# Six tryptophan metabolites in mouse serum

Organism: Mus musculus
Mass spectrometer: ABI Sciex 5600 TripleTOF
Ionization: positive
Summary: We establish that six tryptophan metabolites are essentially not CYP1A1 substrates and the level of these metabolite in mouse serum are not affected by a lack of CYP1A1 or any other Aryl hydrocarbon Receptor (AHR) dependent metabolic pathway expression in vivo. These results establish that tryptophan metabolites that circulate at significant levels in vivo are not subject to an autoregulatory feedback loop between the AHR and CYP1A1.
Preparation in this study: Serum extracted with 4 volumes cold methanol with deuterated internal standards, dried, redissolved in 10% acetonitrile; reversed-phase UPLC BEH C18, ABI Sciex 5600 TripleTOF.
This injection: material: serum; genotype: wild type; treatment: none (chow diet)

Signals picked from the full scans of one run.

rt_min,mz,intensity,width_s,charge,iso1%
12.74,443.2603,2.0e3,18,1,33
12.74,566.3210,1.7e3,18,-,-
12.74,335.2167,1.6e3,13,-,-
12.74,395.2940,4.9e2,13,-,-
12.74,84.9938,3.3e2,52,-,-
12.74,528.3114,2.9e2,21,-,-
12.78,451.2276,1.8e3,13,-,-
12.78,357.2761,1.6e3,8,-,-
12.78,223.1681,6.5e2,18,-,-
12.78,344.2860,2.2e2,18,-,-
12.82,655.3409,1.8e3,16,1,43
12.82,447.3053,1.4e3,10,-,-
12.82,362.2874,1.4e3,10,-,-
12.82,429.2960,7.9e2,16,-,-
12.82,431.3109,7.8e2,21,-,-
12.82,487.2987,7.7e2,10,-,-
12.82,538.3434,5.1e2,21,-,-
12.82,351.2524,4.5e2,16,-,-
12.87,540.3599,1.7e3,13,-,-
12.87,241.1396,1.6e3,8,-,-
12.87,285.2044,1.1e3,16,-,-
12.87,253.1781,7.6e2,28,-,-
12.87,495.2534,6.6e2,26,-,-
12.87,674.4126,5.8e2,26,-,-
12.87,333.2026,2.9e2,18,-,-
12.91,652.3954,7.0e2,28,-,-
12.91,630.3853,6.4e2,18,-,-
12.91,593.3819,5.6e2,13,-,-
12.95,563.3494,1.9e3,13,-,-
12.95,469.2840,8.9e2,31,-,-
12.95,433.3279,8.9e2,13,-,-
12.95,681.4343,6.8e2,13,-,-
12.95,505.3308,6.5e2,13,-,-
12.95,556.3256,5.9e2,23,-,-
12.95,696.4255,5.1e2,10,-,-
12.95,537.3357,4.9e2,18,-,-
12.95,627.9048,4.6e2,21,-,-
12.95,328.3190,3.9e2,16,-,-
12.99,281.1168,2.2e3,23,2,31
12.99,267.1563,1.6e3,8,-,-
